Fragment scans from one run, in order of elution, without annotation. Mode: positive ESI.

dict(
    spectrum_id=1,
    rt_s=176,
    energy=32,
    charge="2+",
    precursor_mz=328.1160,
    mzs=np.array([84.0445, 84.0808, 85.0647, 102.0551, 129.1025, 130.0863, 213.5619, 241.5818, 242.0738, 288.5840, 290.0436, 297.0977, 297.5901, 298.0906, 306.1034, 306.6041, 308.0564, 310.1055, 310.5977, 311.1001, 319.1104, 319.6035, 320.1043, 328.1158, 336.0474, 354.0595]),
    intensities=np.array([18, 24, 4, 8, 4, 7, 3, 5, 14, 10, 10, 18, 66, 14, 32, 6, 10, 6, 21, 6, 31, 83, 22, 100, 7, 7])
)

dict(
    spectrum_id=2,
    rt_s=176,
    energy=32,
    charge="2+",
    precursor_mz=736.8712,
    mzs=np.array([102.0551, 129.1023, 130.0497, 147.0771, 186.1217, 195.0765, 195.1148, 213.0878, 216.0997, 239.1491, 240.1353, 241.0838, 275.1705, 342.1324, 490.2672, 529.3058, 652.2911, 663.8363, 664.3391, 670.3063, 675.3765, 727.8781, 728.3704, 728.8599, 736.8740, 874.4791, 983.4827]),
    intensities=np.array([7, 32, 3, 3, 2, 1, 2, 1, 2, 2, 7, 2, 3, 1, 2, 1, 2, 6, 3, 3, 2, 2, 4, 1, 100, 2, 1])
)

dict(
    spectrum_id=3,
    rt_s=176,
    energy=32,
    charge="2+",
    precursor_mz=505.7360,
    mzs=np.array([72.0806, 84.0444, 84.0809, 101.0705, 102.0551, 110.0718, 124.0388, 129.1022, 130.0495, 141.0658, 159.0768, 187.0717, 270.1086, 403.1817, 404.7115, 431.2786, 448.2227, 475.2263, 483.7411, 484.2426, 505.7314, 568.3342, 697.3609]),
    intensities=np.array([9, 14, 14, 5, 13, 25, 5, 17, 5, 17, 36, 14, 6, 6, 6, 9, 4, 5, 100, 46, 16, 9, 5])
)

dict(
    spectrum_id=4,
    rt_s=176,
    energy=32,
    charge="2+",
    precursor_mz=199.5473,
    mzs=np.array([74.0965, 84.0444, 84.9596, 100.0755, 111.1170, 140.0019, 140.0710, 144.9982, 153.1039, 154.5316, 158.0146, 159.0147, 163.5373, 167.9982, 168.9745, 170.9147, 171.0878, 174.9863, 181.0965, 183.9119, 184.9693, 185.9699, 186.0075, 188.9250, 201.9228, 204.0190, 222.0291, 225.0182]),
    intensities=np.array([51, 86, 10, 19, 7, 24, 9, 27, 9, 12, 20, 13, 24, 8, 32, 18, 28, 9, 8, 65, 100, 9, 13, 22, 20, 33, 15, 9])
)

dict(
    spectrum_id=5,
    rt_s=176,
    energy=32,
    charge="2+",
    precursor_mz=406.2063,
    mzs=np.array([70.0653, 84.0444, 84.0806, 86.0964, 102.0553, 110.0714, 112.0870, 115.0865, 129.1028, 156.0769, 157.1093, 241.0818, 341.6850, 383.2029, 397.1987, 397.6999, 406.2077, 414.2073, 415.1953, 543.2538, 628.3529, 656.3381]),
    intensities=np.array([7, 29, 4, 15, 10, 97, 8, 9, 5, 100, 5, 6, 8, 6, 48, 19, 100, 5, 10, 6, 8, 10])
)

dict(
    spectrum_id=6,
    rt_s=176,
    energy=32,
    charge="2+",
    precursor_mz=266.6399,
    mzs=np.array([70.0653, 72.0810, 84.0445, 86.0973, 102.0546, 110.0718, 112.0874, 115.0877, 129.1024, 130.0502, 138.0912, 156.0769, 157.1089, 158.1182, 177.0214, 183.1128, 184.1119, 226.1215, 234.6307, 239.1519, 244.1309, 249.0968, 269.1364, 285.0180, 286.1493, 304.1625, 367.2108, 462.2668]),
    intensities=np.array([36, 42, 94, 11, 38, 53, 24, 13, 20, 24, 14, 16, 15, 10, 10, 100, 13, 11, 8, 9, 15, 10, 8, 9, 49, 28, 39, 9])
)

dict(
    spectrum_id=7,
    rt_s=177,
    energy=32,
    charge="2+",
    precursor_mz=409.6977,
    mzs=np.array([60.0446, 70.0288, 72.0810, 84.0445, 84.0807, 86.0964, 88.0387, 101.0707, 105.0659, 106.0499, 110.0714, 129.1023, 130.0513, 133.0611, 167.0924, 181.0610, 195.0869, 226.1202, 249.0965, 394.1776, 394.4360, 394.6725, 401.1904, 406.1808, 409.7003, 430.8777, 474.8893, 511.8979]),
    intensities=np.array([61, 8, 5, 25, 37, 39, 14, 11, 25, 21, 100, 49, 5, 10, 9, 11, 11, 5, 6, 16, 7, 6, 7, 6, 41, 6, 17, 19])
)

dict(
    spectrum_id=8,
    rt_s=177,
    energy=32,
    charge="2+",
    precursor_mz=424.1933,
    mzs=np.array([70.0287, 72.0809, 84.0445, 84.0806, 101.0712, 102.0548, 124.0401, 129.1023, 134.0444, 141.0661, 145.0597, 159.0764, 159.1037, 173.0549, 187.0711, 226.1200, 239.1499, 240.1364, 262.1398, 331.1608, 355.1617, 372.1855, 373.1676, 390.1970, 415.1834, 546.2890, 661.3152, 662.3201]),
    intensities=np.array([8, 27, 24, 19, 13, 33, 21, 57, 11, 70, 6, 100, 8, 7, 65, 9, 17, 20, 30, 12, 11, 11, 21, 12, 6, 11, 41, 11])
)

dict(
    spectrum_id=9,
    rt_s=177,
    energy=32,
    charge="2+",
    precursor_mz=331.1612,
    mzs=np.array([84.0443, 84.0809, 86.0965, 129.1024, 130.0505, 143.1180, 144.1217, 171.1129, 216.1343, 241.0815, 258.1067, 276.1174, 322.1746, 327.1686, 345.1755, 491.2458, 492.2486]),
    intensities=np.array([5, 7, 54, 28, 5, 100, 6, 17, 12, 6, 14, 5, 6, 4, 10, 35, 7])
)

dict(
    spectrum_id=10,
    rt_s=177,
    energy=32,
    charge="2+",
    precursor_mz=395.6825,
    mzs=np.array([72.0809, 84.0445, 84.0809, 88.0390, 101.0712, 102.0551, 129.1023, 130.1046, 134.0447, 140.0688, 181.0610, 199.0716, 222.1236, 226.1177, 227.0657, 239.1511, 240.1342, 245.1194, 262.1400, 263.1397, 337.1505, 338.1512, 355.1610, 372.1889, 373.1717, 383.1575, 390.1988, 546.2917]),
    intensities=np.array([52, 40, 27, 9, 14, 21, 100, 5, 16, 6, 21, 13, 8, 12, 25, 22, 31, 5, 37, 5, 37, 5, 38, 21, 39, 11, 22, 8])
)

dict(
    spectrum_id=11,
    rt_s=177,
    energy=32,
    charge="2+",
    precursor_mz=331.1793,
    mzs=np.array([84.0445, 84.0808, 86.0964, 129.1022, 130.0504, 143.1180, 144.1209, 147.0772, 171.1127, 216.1339, 241.0794, 258.1074, 276.1177, 322.1731, 345.1769, 491.2466, 492.2492]),
    intensities=np.array([7, 8, 60, 31, 6, 100, 7, 5, 18, 13, 6, 14, 5, 7, 10, 30, 6])
)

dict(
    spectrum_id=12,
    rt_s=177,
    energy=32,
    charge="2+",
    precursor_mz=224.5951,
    mzs=np.array([84.0444, 95.0608, 107.0492, 110.0354, 110.0714, 119.0495, 121.0647, 136.0758, 165.0532, 170.0762, 170.5772, 176.0817, 184.0743, 193.0788, 204.0759, 207.0326, 208.0326, 209.0262, 210.0114, 219.0872, 221.1046, 222.0894, 227.0413, 228.0221, 229.0044, 233.1040, 267.1074, 279.1086]),
    intensities=np.array([16, 7, 34, 7, 40, 11, 17, 66, 10, 59, 11, 43, 7, 13, 11, 15, 22, 11, 7, 13, 9, 8, 100, 15, 13, 7, 9, 16])
)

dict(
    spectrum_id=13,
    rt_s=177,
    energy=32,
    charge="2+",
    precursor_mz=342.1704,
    mzs=np.array([84.0447, 84.0808, 86.0965, 102.0550, 110.0716, 129.1023, 130.0507, 140.0712, 143.1181, 156.0767, 167.0824, 171.1119, 195.0766, 198.1240, 216.1343, 240.1346, 258.1065, 333.1704, 342.1715, 385.1706, 404.2139, 491.2486, 497.2725, 513.2271, 514.2392, 515.2822, 661.3481, 662.3505]),
    intensities=np.array([19, 25, 31, 16, 13, 91, 15, 6, 69, 7, 6, 16, 7, 11, 44, 7, 6, 5, 100, 6, 10, 5, 7, 30, 7, 13, 32, 11])
)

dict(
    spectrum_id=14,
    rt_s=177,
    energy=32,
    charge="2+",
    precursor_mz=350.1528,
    mzs=np.array([84.0445, 101.0709, 102.0551, 197.5916, 203.5916, 212.5974, 213.0956, 216.5984, 221.6020, 231.6051, 239.1106, 239.6051, 245.1109, 254.1164, 268.1128, 277.1192, 309.6314, 318.6369, 319.1346, 326.6342, 327.6421, 332.6340, 335.1481, 341.1466, 341.6401, 342.1439, 350.1526, 394.1742]),
    intensities=np.array([17, 6, 8, 19, 11, 32, 6, 10, 8, 5, 6, 5, 8, 9, 7, 7, 8, 14, 8, 5, 18, 10, 9, 15, 40, 8, 100, 8])
)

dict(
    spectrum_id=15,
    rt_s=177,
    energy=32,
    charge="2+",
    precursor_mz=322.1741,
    mzs=np.array([70.0656, 84.0444, 84.0808, 86.0965, 87.0996, 101.0707, 102.0550, 129.1025, 130.0498, 143.1181, 147.0763, 171.1136, 183.1126, 195.1138, 196.1083, 198.1248, 226.1179, 241.0798, 293.6631, 299.6622, 304.6553, 313.6590, 322.1779, 337.1511, 367.2057, 497.2654, 501.2314, 558.2462]),
    intensities=np.array([6, 37, 17, 100, 5, 5, 20, 20, 25, 31, 11, 7, 11, 5, 14, 8, 12, 7, 5, 9, 6, 8, 39, 7, 5, 6, 11, 6])
)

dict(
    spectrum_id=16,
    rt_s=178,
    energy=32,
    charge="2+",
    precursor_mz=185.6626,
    mzs=np.array([58.0658, 84.0445, 84.0812, 85.0760, 86.0968, 98.0603, 98.5943, 102.0558, 112.1122, 113.1160, 126.0551, 129.1382, 130.1235, 130.9821, 138.0551, 140.0020, 140.0704, 144.0652, 144.9986, 158.0141, 158.1177, 168.0661, 170.9972, 171.9960, 203.9403, 313.2599]),
    intensities=np.array([6, 32, 6, 16, 7, 6, 5, 4, 83, 5, 100, 20, 6, 5, 11, 5, 11, 18, 9, 5, 63, 9, 7, 9, 8, 5])
)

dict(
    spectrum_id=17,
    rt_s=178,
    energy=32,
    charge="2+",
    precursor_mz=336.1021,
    mzs=np.array([62.5402, 80.9479, 84.0441, 84.0807, 110.0718, 120.0204, 130.0836, 160.1912, 218.1013, 258.1440, 305.0824, 305.5794, 314.0901]),
    intensities=np.array([26, 32, 87, 100, 52, 31, 30, 29, 27, 34, 70, 37, 82])
)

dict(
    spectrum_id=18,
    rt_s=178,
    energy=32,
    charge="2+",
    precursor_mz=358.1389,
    mzs=np.array([84.0443, 84.0807, 86.0962, 101.0713, 102.0549, 129.0658, 129.1025, 130.0502, 143.1183, 147.0761, 204.5889, 205.5783, 218.5836, 220.5842, 282.6128, 286.0485, 291.1263, 291.6210, 292.1237, 321.1071, 340.6210, 343.1322, 349.1348, 349.6266, 358.1351, 410.1499, 422.1461, 436.1638]),
    intensities=np.array([32, 12, 19, 12, 25, 14, 14, 16, 26, 9, 17, 7, 16, 9, 7, 7, 10, 100, 22, 8, 9, 9, 17, 13, 48, 18, 9, 7])
)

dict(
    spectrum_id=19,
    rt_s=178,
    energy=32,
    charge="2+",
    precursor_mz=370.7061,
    mzs=np.array([84.0445, 84.0810, 85.0759, 86.0965, 87.0551, 101.0709, 110.0715, 112.1121, 129.0659, 129.1033, 129.1384, 155.0929, 156.0769, 158.1172, 195.0774, 213.0872, 213.2066, 221.1055, 241.0816, 242.1859, 243.1057, 249.0985, 266.1256, 296.6464, 305.1461, 305.6523, 362.1930, 370.7068]),
    intensities=np.array([42, 28, 24, 44, 11, 8, 100, 43, 7, 28, 47, 12, 7, 10, 9, 8, 25, 7, 7, 48, 6, 13, 17, 10, 7, 11, 11, 57])
)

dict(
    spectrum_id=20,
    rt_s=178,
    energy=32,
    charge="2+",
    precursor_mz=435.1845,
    mzs=np.array([72.0804, 84.0444, 84.0807, 96.0443, 101.0707, 102.0548, 110.0706, 124.0397, 129.1023, 134.0444, 141.0660, 151.0849, 156.0262, 159.0767, 187.0714, 239.1504, 240.1355, 279.1417, 324.0792, 324.1631, 325.1509, 342.1501, 377.6702, 426.6724, 435.1831, 550.2601, 568.2631, 683.3004]),
    intensities=np.array([3, 8, 10, 3, 3, 11, 3, 6, 13, 5, 21, 3, 2, 25, 14, 4, 3, 4, 4, 6, 3, 3, 6, 4, 100, 6, 6, 8])
)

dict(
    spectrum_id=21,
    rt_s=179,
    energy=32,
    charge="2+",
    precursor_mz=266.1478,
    mzs=np.array([70.0653, 72.0810, 84.0445, 86.0966, 88.0395, 101.0703, 102.0552, 110.0719, 112.0873, 115.0869, 130.0500, 138.0668, 147.0765, 183.1134, 195.0788, 212.1109, 213.0867, 243.1363, 255.1087, 256.1125, 260.1621, 272.1349, 273.1386, 286.1525, 357.2236, 367.2083, 385.2199, 402.2447]),
    intensities=np.array([11, 8, 81, 49, 13, 9, 28, 9, 10, 7, 100, 7, 31, 13, 8, 7, 12, 5, 98, 7, 7, 79, 8, 5, 16, 8, 25, 15])
)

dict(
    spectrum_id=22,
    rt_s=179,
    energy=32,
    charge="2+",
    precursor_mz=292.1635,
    mzs=np.array([70.0288, 74.0239, 84.0452, 84.0809, 86.0966, 110.0715, 113.0714, 129.1032, 130.0863, 141.0660, 142.0495, 147.1128, 156.0771, 157.1342, 159.0767, 161.9605, 166.0620, 187.0717, 223.1568, 234.1251, 234.6509, 251.1511, 266.1621, 283.1592, 283.6520, 284.1728, 397.2542, 468.2967]),
    intensities=np.array([61, 14, 13, 42, 34, 100, 10, 16, 20, 8, 19, 24, 28, 11, 97, 10, 14, 22, 15, 15, 48, 47, 25, 17, 31, 35, 30, 22])
)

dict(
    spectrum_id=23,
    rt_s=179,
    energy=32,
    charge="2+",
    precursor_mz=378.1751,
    mzs=np.array([70.0289, 70.0653, 84.0447, 87.0556, 88.0394, 96.0449, 98.0242, 99.0558, 110.0718, 112.0873, 113.0709, 116.0706, 129.1027, 141.0662, 152.0565, 196.0627, 255.1063, 312.6232, 321.1379, 339.6316, 348.1391, 348.6500, 352.1321, 369.6647, 378.1723, 386.2099, 501.2370, 581.2153]),
    intensities=np.array([6, 100, 8, 14, 11, 9, 11, 7, 14, 9, 26, 58, 8, 16, 21, 10, 10, 10, 6, 6, 11, 6, 6, 8, 9, 11, 14, 8])
)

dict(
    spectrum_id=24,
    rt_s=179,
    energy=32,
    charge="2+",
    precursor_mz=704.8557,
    mzs=np.array([101.0710, 110.0715, 129.1019, 132.0770, 141.1014, 155.1173, 183.1131, 200.1395, 211.1083, 218.1506, 221.1047, 226.0828, 228.1344, 243.1079, 431.2713, 568.3343, 591.2891, 660.3354, 660.8319, 695.8658, 696.3472, 696.8402, 704.8577, 807.4132, 824.4482, 939.4745, 1067.5410, 1181.5870]),
    intensities=np.array([1, 6, 3, 1, 2, 3, 4, 12, 2, 2, 1, 2, 4, 2, 5, 4, 3, 2, 1, 2, 9, 3, 100, 1, 4, 2, 2, 3])
)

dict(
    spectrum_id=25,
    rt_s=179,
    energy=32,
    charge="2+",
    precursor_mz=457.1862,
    mzs=np.array([72.0808, 110.0714, 159.0770, 169.0970, 187.1072, 215.1028, 253.0931, 399.1611, 457.1814, 553.1994, 628.2245, 699.2696, 814.2991]),
    intensities=np.array([100, 30, 5, 9, 15, 19, 12, 7, 11, 5, 4, 13, 13])
)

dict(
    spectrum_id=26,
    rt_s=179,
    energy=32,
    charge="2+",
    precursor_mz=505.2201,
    mzs=np.array([72.0810, 84.0445, 84.0810, 86.0962, 101.0707, 102.0548, 110.0714, 124.0392, 129.1022, 141.0663, 159.0767, 183.0775, 187.0707, 211.0710, 226.1193, 237.0859, 240.1351, 262.1393, 403.1783, 412.1845, 457.1963, 463.1980, 463.6957, 478.1994, 496.2181, 534.2399, 661.3156, 805.3544]),
    intensities=np.array([53, 66, 53, 14, 32, 39, 74, 17, 99, 71, 100, 24, 65, 19, 18, 15, 23, 19, 25, 15, 22, 57, 22, 17, 15, 13, 33, 20])
)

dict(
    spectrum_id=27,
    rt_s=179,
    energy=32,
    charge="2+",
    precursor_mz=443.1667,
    mzs=np.array([84.0445, 84.0808, 102.0552, 129.1024, 141.0660, 159.0762, 187.0717, 226.1027, 226.5978, 283.6155, 284.1097, 292.6205, 321.1153, 321.6104, 339.1330, 350.1352, 359.1285, 367.6436, 368.1362, 376.6479, 377.1460, 385.6532, 386.1519, 425.1554, 425.6493, 434.1616, 434.6584, 443.1667]),
    intensities=np.array([6, 11, 7, 4, 10, 8, 4, 12, 6, 9, 5, 5, 6, 4, 4, 7, 5, 6, 5, 40, 18, 16, 5, 4, 6, 17, 9, 100])
)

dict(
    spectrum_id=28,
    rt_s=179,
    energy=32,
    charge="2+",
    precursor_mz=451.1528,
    mzs=np.array([72.0811, 84.0445, 84.0809, 102.0552, 124.0399, 129.1022, 141.0659, 159.0766, 187.0715, 199.1065, 262.1402, 312.0663, 358.1195, 375.6295, 376.1272, 384.6340, 385.1329, 393.6419, 399.6320, 424.1401, 424.6262, 428.6515, 433.1453, 433.6335, 436.0936, 442.1480, 442.6456, 451.1534]),
    intensities=np.array([11, 25, 48, 25, 10, 30, 38, 40, 23, 11, 13, 9, 12, 13, 9, 37, 13, 11, 8, 9, 9, 9, 13, 13, 11, 29, 19, 100])
)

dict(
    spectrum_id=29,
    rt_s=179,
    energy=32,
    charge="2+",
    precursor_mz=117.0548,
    mzs=np.array([71.9520, 72.0810, 84.9598, 100.1120]),
    intensities=np.array([5, 13, 100, 17])
)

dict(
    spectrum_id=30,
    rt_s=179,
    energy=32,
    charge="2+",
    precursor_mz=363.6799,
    mzs=np.array([70.0644, 84.0444, 84.0811, 86.0966, 101.0702, 102.0552, 110.0714, 129.0658, 130.0502, 138.0650, 147.0764, 182.0658, 223.1539, 241.0821, 251.1485, 302.7966, 346.1583, 365.1970, 434.2114, 452.2257, 602.3994]),
    intensities=np.array([7, 100, 14, 9, 10, 14, 99, 9, 60, 10, 64, 12, 32, 22, 39, 14, 20, 13, 12, 14, 10])
)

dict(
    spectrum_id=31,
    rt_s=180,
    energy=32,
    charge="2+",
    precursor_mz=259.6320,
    mzs=np.array([70.0652, 72.0808, 84.0445, 84.0808, 85.0283, 88.0394, 102.0546, 125.0701, 127.0503, 127.0876, 130.0496, 142.0869, 147.1125, 148.0605, 152.0709, 175.0996, 183.9124, 187.1077, 188.1125, 202.9124, 214.1443, 227.9401, 242.0929, 286.1503, 287.1358, 304.1610, 305.1628, 403.2307]),
    intensities=np.array([23, 31, 19, 36, 38, 32, 12, 10, 10, 24, 14, 14, 12, 10, 17, 9, 16, 75, 9, 13, 13, 20, 20, 20, 12, 100, 13, 20])
)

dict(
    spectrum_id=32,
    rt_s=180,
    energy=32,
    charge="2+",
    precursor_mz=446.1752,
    mzs=np.array([72.0808, 84.0440, 84.0804, 110.0705, 129.1026, 141.0664, 279.1431, 324.1607, 325.1509, 343.1395, 379.6568, 388.6583, 409.1504, 409.6497, 410.1263, 419.1375, 419.6328, 427.1643, 427.6625, 435.2299, 436.1782, 436.6729, 446.1748, 565.2589, 568.2714, 736.3290, 869.3611, 870.3563]),
    intensities=np.array([3, 7, 7, 6, 5, 3, 4, 13, 5, 3, 6, 4, 4, 5, 3, 4, 3, 5, 4, 11, 7, 6, 100, 3, 8, 8, 20, 5])
)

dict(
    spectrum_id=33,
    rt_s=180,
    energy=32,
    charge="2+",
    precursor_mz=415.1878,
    mzs=np.array([72.0809, 84.0444, 84.0808, 88.0393, 101.0710, 102.0550, 124.0393, 129.1024, 134.0447, 141.0659, 159.0767, 187.0715, 226.1185, 227.0671, 239.1494, 240.1350, 262.1406, 284.0871, 337.1507, 355.1629, 372.1912, 373.1712, 390.1980, 406.1873, 406.6777, 412.1797, 415.1874, 644.2838]),
    intensities=np.array([35, 29, 40, 11, 16, 20, 10, 100, 21, 36, 46, 32, 17, 8, 14, 30, 26, 13, 21, 10, 10, 24, 8, 11, 19, 10, 38, 8])
)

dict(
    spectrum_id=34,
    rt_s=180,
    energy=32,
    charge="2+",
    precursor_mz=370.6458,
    mzs=np.array([70.0648, 84.0447, 84.0807, 85.0766, 86.0965, 87.0548, 101.0706, 110.0715, 112.1122, 129.0665, 129.1030, 129.1390, 155.0925, 156.0760, 195.0756, 212.0955, 213.0865, 213.2065, 221.1019, 241.0829, 242.1855, 243.1057, 249.0989, 266.1251, 314.1627, 362.1931, 465.1694, 483.1830]),
    intensities=np.array([7, 52, 22, 20, 37, 10, 11, 100, 36, 8, 27, 47, 12, 8, 14, 8, 11, 22, 11, 11, 47, 10, 15, 12, 11, 10, 6, 9])
)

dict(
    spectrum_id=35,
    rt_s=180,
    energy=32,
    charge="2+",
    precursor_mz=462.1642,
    mzs=np.array([72.0811, 84.0451, 84.0810, 86.0964, 99.1355, 101.0715, 110.0720, 129.1022, 130.0502, 147.0763, 168.0775, 234.1112, 239.1523, 244.1302, 361.6237, 376.1574, 383.1524, 401.1293, 410.1294, 410.6319, 419.1394, 419.6372, 428.1403, 437.1488, 446.1498, 453.1340, 453.6290, 456.1123]),
    intensities=np.array([23, 19, 62, 25, 12, 13, 29, 70, 27, 34, 13, 18, 15, 16, 14, 21, 15, 16, 63, 29, 100, 51, 52, 15, 15, 57, 33, 14])
)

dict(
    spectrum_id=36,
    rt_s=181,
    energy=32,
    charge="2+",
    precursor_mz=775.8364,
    mzs=np.array([110.0713, 129.1021, 167.0952, 195.0883, 226.1210, 314.1377, 355.1234, 456.0410, 472.1945, 593.2495, 621.2311, 649.2708, 657.7982, 678.2449, 685.3266, 714.3184, 714.7888, 723.3212, 766.8399, 767.3314, 775.8393, 815.3051]),
    intensities=np.array([17, 11, 2, 5, 3, 2, 3, 2, 2, 3, 3, 2, 7, 3, 2, 3, 2, 7, 4, 4, 100, 2])
)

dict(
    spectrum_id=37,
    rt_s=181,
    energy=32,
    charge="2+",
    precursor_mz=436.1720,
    mzs=np.array([84.0445, 84.0808, 96.0444, 102.0547, 110.0716, 124.0388, 129.1022, 134.0443, 141.0656, 156.0264, 159.0767, 160.0788, 187.0711, 239.1519, 262.1370, 324.0806, 324.1636, 355.1614, 378.1713, 409.1600, 409.7087, 418.1600, 418.6541, 426.6840, 427.1736, 551.2527, 569.2702, 684.2928]),
    intensities=np.array([45, 47, 21, 48, 58, 25, 58, 17, 86, 18, 100, 27, 58, 14, 14, 14, 24, 15, 22, 24, 38, 16, 18, 22, 42, 24, 18, 30])
)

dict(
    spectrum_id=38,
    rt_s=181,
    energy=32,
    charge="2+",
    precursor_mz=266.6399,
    mzs=np.array([70.0651, 72.0812, 84.0446, 84.9598, 86.0967, 102.0554, 110.0714, 112.0872, 115.0868, 129.1027, 130.0499, 156.0769, 157.1091, 183.1136, 238.0265, 248.9846, 255.1085, 256.0374, 272.1358, 274.0483, 277.1461, 284.0313, 285.0232, 286.1498, 304.1635, 357.2233, 367.2078, 385.2210]),
    intensities=np.array([38, 46, 94, 30, 31, 50, 32, 23, 17, 18, 48, 13, 16, 100, 18, 13, 30, 37, 25, 21, 22, 34, 13, 42, 34, 11, 32, 15])
)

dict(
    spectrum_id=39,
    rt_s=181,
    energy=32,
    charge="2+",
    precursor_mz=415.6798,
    mzs=np.array([72.0809, 84.0444, 84.0807, 88.0395, 101.0710, 102.0549, 110.0713, 124.0393, 129.1023, 134.0449, 141.0662, 159.0769, 187.0717, 222.1244, 226.1189, 239.1496, 240.1349, 262.1394, 284.0884, 337.1500, 355.1622, 373.1718, 390.2001, 406.1783, 406.6700, 412.1884, 643.2952, 644.2798]),
    intensities=np.array([28, 28, 43, 7, 11, 15, 6, 8, 100, 13, 30, 39, 28, 8, 15, 9, 29, 21, 8, 18, 10, 15, 7, 8, 10, 7, 6, 8])
)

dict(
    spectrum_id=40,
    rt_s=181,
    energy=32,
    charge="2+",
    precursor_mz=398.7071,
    mzs=np.array([70.0654, 84.0445, 86.0969, 110.0714, 111.0738, 112.0867, 129.1022, 130.0507, 147.0770, 155.0932, 177.0341, 249.0974, 269.0291, 269.1307, 334.6782, 381.1880, 398.7060, 416.2695, 531.2873, 659.3366, 796.2164]),
    intensities=np.array([4, 10, 5, 100, 4, 6, 6, 7, 8, 6, 4, 4, 4, 5, 6, 10, 63, 4, 6, 11, 4])
)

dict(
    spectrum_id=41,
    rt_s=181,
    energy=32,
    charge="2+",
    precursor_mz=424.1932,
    mzs=np.array([72.0805, 84.0448, 84.0814, 96.0445, 101.0714, 102.0547, 124.0401, 129.1022, 134.0450, 141.0662, 159.0766, 170.0440, 187.0714, 202.1424, 224.8245, 226.1192, 239.1511, 240.1355, 244.1310, 262.1410, 272.1217, 302.1022, 372.1910, 373.1743, 390.1950, 406.6757, 546.2873, 661.3168]),
    intensities=np.array([34, 22, 26, 10, 18, 37, 21, 70, 7, 81, 100, 8, 79, 7, 7, 8, 16, 26, 9, 34, 11, 9, 13, 19, 10, 8, 12, 36])
)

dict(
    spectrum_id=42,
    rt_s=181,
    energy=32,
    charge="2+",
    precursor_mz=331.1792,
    mzs=np.array([70.0649, 72.0809, 84.0442, 84.0807, 86.0966, 102.0552, 112.0864, 129.1024, 130.0499, 143.1181, 147.0766, 148.0601, 157.1080, 171.1124, 171.1490, 183.1135, 199.1442, 216.1354, 241.0823, 258.1077, 345.1783, 367.2064, 397.1818, 415.1951, 468.2571, 491.2448, 492.2474, 496.2495]),
    intensities=np.array([8, 23, 35, 9, 60, 27, 6, 35, 22, 100, 7, 7, 6, 15, 9, 38, 6, 13, 10, 14, 11, 13, 12, 6, 8, 31, 7, 12])
)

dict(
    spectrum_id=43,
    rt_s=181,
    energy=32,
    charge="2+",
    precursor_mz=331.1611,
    mzs=np.array([70.0651, 72.0808, 84.0445, 84.0807, 86.0964, 102.0550, 129.1022, 130.0499, 143.1180, 148.0609, 157.1091, 171.1137, 171.1499, 183.1127, 199.1463, 216.1344, 241.0805, 258.1085, 322.1749, 345.1737, 367.2074, 397.1843, 415.1953, 433.2054, 468.2573, 491.2471, 492.2493, 496.2490]),
    intensities=np.array([10, 25, 32, 10, 58, 29, 36, 20, 100, 8, 6, 15, 11, 38, 7, 12, 9, 14, 6, 10, 12, 11, 6, 6, 7, 38, 6, 13])
)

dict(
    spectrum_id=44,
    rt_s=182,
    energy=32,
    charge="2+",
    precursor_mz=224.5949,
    mzs=np.array([207.0325, 208.0327, 209.0332, 210.0117, 227.0415, 228.0224, 229.0059]),
    intensities=np.array([11, 18, 8, 6, 100, 20, 13])
)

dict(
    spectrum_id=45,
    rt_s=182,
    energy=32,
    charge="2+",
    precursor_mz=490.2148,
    mzs=np.array([70.0289, 72.0808, 84.0443, 84.0806, 96.0447, 101.0710, 102.0550, 124.0390, 129.1023, 141.0659, 145.0612, 159.0765, 179.1178, 187.0714, 226.1183, 290.1503, 318.1466, 340.1509, 370.1666, 388.1787, 397.1867, 451.1837, 454.1940, 463.1995, 468.2122, 567.2753, 661.3120, 739.3220]),
    intensities=np.array([10, 41, 30, 16, 10, 11, 36, 20, 29, 62, 10, 100, 12, 64, 15, 9, 12, 28, 11, 10, 10, 23, 10, 11, 21, 9, 10, 29])
)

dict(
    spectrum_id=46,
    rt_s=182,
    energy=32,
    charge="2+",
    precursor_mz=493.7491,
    mzs=np.array([74.0600, 84.0446, 84.0808, 101.0710, 102.0552, 110.0713, 111.0746, 129.0658, 129.1022, 130.0509, 136.0762, 143.1185, 147.0768, 167.0917, 195.0858, 207.0982, 216.1354, 290.1609, 308.1739, 377.1958, 432.2208, 441.2283, 484.7428, 485.2503, 493.7488, 608.2820, 634.3286, 849.4221]),
    intensities=np.array([4, 12, 13, 4, 7, 65, 3, 3, 17, 4, 3, 3, 4, 3, 19, 3, 4, 7, 5, 4, 4, 4, 7, 4, 100, 3, 3, 3])
)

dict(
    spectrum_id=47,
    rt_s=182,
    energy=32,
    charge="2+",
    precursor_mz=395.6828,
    mzs=np.array([72.0809, 84.0444, 84.0808, 88.0392, 101.0709, 102.0551, 110.0718, 129.1023, 134.0453, 136.0761, 140.0683, 157.0970, 181.0598, 199.0708, 215.5412, 226.1184, 227.0664, 239.1495, 240.1331, 262.1394, 337.1488, 355.1628, 372.1866, 373.1718, 374.1747, 383.1544, 390.1976, 546.2772]),
    intensities=np.array([54, 46, 35, 11, 16, 19, 16, 100, 14, 9, 8, 9, 22, 16, 6, 13, 19, 19, 32, 30, 35, 38, 18, 41, 6, 9, 20, 8])
)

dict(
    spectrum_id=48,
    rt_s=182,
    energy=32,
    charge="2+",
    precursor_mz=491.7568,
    mzs=np.array([84.0444, 84.0808, 86.0963, 87.0552, 101.0713, 102.0551, 110.0715, 129.1024, 130.0502, 132.0769, 140.0708, 147.0766, 185.0928, 216.1348, 226.0815, 229.1198, 240.1389, 243.1093, 246.1442, 249.0997, 258.1037, 266.1246, 345.1852, 426.2154, 483.2421, 485.9070, 486.2375, 491.7563]),
    intensities=np.array([26, 51, 13, 14, 9, 19, 31, 100, 20, 12, 10, 21, 6, 7, 6, 6, 9, 6, 6, 6, 10, 7, 8, 10, 16, 6, 7, 50])
)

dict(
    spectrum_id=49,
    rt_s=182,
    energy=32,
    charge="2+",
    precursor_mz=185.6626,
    mzs=np.array([84.0445, 84.0805, 85.0759, 86.0969, 97.0288, 98.0605, 106.9641, 112.1122, 126.0551, 129.1392, 130.9828, 138.0550, 140.0705, 144.0656, 144.9981, 152.9682, 158.1175, 168.0663, 170.9974, 171.9969, 203.9385]),
    intensities=np.array([33, 5, 11, 5, 5, 4, 5, 50, 100, 16, 5, 13, 5, 18, 13, 4, 42, 8, 8, 11, 9])
)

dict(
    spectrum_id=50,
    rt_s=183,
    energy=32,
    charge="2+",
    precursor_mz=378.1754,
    mzs=np.array([70.0654, 70.9994, 72.0805, 82.5642, 84.0444, 84.0807, 86.0964, 88.0396, 110.0712, 113.0710, 116.0706, 129.1030, 141.0655, 153.9703, 209.1370, 231.0993, 304.5474, 378.1765]),
    intensities=np.array([97, 12, 13, 12, 51, 43, 37, 26, 100, 19, 43, 50, 15, 15, 14, 15, 19, 28])
)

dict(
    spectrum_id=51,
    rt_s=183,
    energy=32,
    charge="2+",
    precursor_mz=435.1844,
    mzs=np.array([70.0653, 71.0686, 84.0442, 84.0806, 101.0707, 102.0550, 102.3336, 110.0709, 112.0865, 129.1025, 134.0445, 141.0659, 157.1097, 159.0766, 187.0720, 217.0645, 241.0804, 241.1318, 242.1319, 243.1353, 251.3309, 288.1482, 289.1460, 304.1614, 306.1657, 418.1850, 426.1860, 683.3022]),
    intensities=np.array([94, 18, 100, 60, 31, 39, 18, 89, 45, 55, 19, 63, 24, 56, 37, 20, 20, 32, 19, 26, 17, 38, 19, 28, 59, 95, 24, 35])
)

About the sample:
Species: Homo sapiens
Mass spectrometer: Thermo Q Exactive HF-X Orbitrap
Preparation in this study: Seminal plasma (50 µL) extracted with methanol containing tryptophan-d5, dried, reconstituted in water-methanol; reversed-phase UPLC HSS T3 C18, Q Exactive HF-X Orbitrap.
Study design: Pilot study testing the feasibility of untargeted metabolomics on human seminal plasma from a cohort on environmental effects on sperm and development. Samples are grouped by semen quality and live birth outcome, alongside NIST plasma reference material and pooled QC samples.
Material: seminal plasma
Clinical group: normal semen quality
Birth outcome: Not-live birth
Sample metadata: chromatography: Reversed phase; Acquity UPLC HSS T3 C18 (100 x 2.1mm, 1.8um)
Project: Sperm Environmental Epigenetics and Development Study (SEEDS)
